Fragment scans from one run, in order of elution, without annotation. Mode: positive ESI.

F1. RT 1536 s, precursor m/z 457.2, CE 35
191.2/14;209.0/15;393.1/7;411.4/5;414.1/5;415.1/6;421.1/18;429.1/6;439.1/100;440.1/8;441.3/4;448.2/13

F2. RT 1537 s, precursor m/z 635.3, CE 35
472.2/5;480.3/7;496.2/7;498.2/10;589.3/5;605.2/13;606.4/12;607.3/19;608.2/11;615.2/12;616.6/30;617.3/100;618.2/53

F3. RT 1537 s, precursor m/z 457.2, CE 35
191.1/8;192.3/6;209.1/15;210.2/8;318.3/5;412.4/4;422.1/11;440.1/100

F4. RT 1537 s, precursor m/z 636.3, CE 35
499.3/4;590.3/6;607.3/7;608.3/23;617.4/19;618.2/100

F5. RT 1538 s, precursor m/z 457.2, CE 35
191.2/5;192.2/9;209.0/4;210.0/7;211.2/10;319.2/7;405.3/6;422.5/4;423.3/12;441.1/100;449.9/12

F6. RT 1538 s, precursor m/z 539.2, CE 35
159.2/5;173.1/4;179.2/12;189.2/48;197.1/91;207.2/100;215.3/5;217.3/5;231.0/8;233.3/11;255.2/8;273.2/96;291.1/60;315.1/5;419.1/5;437.3/6;445.1/10;455.3/79;481.3/25;495.3/8;503.3/9;520.5/9;521.2/33;530.0/10

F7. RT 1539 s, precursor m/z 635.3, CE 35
468.1/4;472.3/6;480.3/5;496.2/4;498.2/7;589.3/6;590.3/5;605.3/23;606.4/17;607.3/23;608.3/13;615.2/13;616.7/34;617.3/100;618.2/51

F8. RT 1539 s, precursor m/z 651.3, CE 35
605.3/8;633.1/100

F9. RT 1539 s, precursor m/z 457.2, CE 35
191.2/6;192.2/6;209.0/11;210.1/8;318.2/13;404.1/5;422.0/25;440.2/100;449.3/5

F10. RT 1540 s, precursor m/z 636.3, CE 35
472.4/4;499.2/4;590.3/7;607.2/7;608.3/26;617.4/20;618.3/100

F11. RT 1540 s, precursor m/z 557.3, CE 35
291.2/5;393.8/6;394.4/10;420.3/100;433.2/13;434.3/29;513.2/6;521.1/5;539.1/37;540.2/4;548.0/12

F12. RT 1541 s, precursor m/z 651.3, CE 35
605.2/6;606.3/6;633.1/100;634.3/50

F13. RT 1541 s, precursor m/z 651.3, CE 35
606.2/8;634.1/100

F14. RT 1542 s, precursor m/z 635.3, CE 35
472.2/5;589.4/6;606.7/8;607.4/16;617.2/100

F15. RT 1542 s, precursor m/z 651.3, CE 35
607.3/7;634.2/23;635.2/100

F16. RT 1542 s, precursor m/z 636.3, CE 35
590.3/8;607.5/11;608.3/19;617.2/24;618.2/100

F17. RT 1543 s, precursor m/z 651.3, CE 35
605.3/8;606.4/5;633.2/100;634.2/45

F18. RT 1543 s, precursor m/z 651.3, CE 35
606.3/9;633.5/28;634.2/100

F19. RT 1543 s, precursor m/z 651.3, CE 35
607.4/7;635.1/100

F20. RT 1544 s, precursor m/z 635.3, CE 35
472.1/7;498.2/4;589.3/7;606.4/9;607.3/22;616.7/22;617.3/100

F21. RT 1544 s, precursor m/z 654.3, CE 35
608.3/7;635.4/26;636.2/100

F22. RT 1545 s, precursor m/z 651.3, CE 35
605.2/7;606.3/6;633.2/100;634.2/50

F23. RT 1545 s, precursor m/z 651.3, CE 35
606.3/9;633.2/48;634.2/100

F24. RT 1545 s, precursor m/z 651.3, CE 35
607.3/8;634.3/33;635.2/100

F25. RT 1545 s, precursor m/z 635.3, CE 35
472.1/6;498.2/4;589.4/7;607.3/18;616.6/12;617.3/100

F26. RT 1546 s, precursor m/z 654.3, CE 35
608.3/10;635.3/43;636.2/100

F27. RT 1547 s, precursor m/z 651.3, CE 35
605.2/8;606.3/6;633.2/100;634.2/47

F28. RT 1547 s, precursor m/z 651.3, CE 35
606.3/10;633.4/23;634.2/100

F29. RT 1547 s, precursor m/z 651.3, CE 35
607.3/11;634.4/40;635.2/100

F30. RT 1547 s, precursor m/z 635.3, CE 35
472.2/9;498.2/5;589.3/8;607.3/16;616.6/11;617.3/100

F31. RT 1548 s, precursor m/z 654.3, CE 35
608.3/10;618.2/4;626.2/4;635.2/35;636.2/100

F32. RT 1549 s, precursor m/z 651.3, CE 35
605.3/9;606.3/5;633.2/100;634.2/46

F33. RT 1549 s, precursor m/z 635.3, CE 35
472.2/13;498.1/5;589.3/8;606.6/4;607.3/12;617.2/100

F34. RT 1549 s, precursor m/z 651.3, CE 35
606.3/10;633.2/38;634.2/100

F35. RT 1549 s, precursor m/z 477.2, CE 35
175.1/30;176.2/22;193.1/22;194.1/16;211.1/23;212.1/14;424.1/10;440.3/6;441.8/69;458.5/16;459.2/36;460.0/100;467.6/5

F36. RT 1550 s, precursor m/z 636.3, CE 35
472.3/8;473.2/12;498.1/5;499.2/6;590.3/10;607.2/8;608.2/21;617.4/44;618.2/100

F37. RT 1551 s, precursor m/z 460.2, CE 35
133.2/11;175.1/100;176.2/17;193.0/73;194.0/12;209.2/5;210.1/9;211.1/53;212.1/10;249.1/6;319.1/4;405.1/6;422.4/5;423.1/15;424.1/8;440.9/64;442.1/23

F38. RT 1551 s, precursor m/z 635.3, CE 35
454.2/5;472.2/13;480.3/4;498.3/6;589.3/8;607.3/16;617.1/100

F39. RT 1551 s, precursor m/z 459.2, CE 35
175.2/18;193.1/22;209.3/6;211.3/13;295.1/8;318.5/4;330.1/4;336.4/7;423.2/22;441.2/100;442.2/5;450.0/8;452.7/6

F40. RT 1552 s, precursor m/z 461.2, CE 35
175.1/21;176.1/35;177.2/20;192.3/5;193.1/13;194.1/28;195.1/15;211.2/11;212.2/14;213.2/17;321.2/5;406.7/5;407.3/5;415.3/5;417.2/5;425.0/25;442.3/14;443.1/100;452.3/7

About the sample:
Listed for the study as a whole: Physcomitrium patens, blank sample
Mass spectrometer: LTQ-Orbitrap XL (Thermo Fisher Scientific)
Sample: strain: Gransden; organism: Physcomitrium patens; treatment: 14C treatment
Project: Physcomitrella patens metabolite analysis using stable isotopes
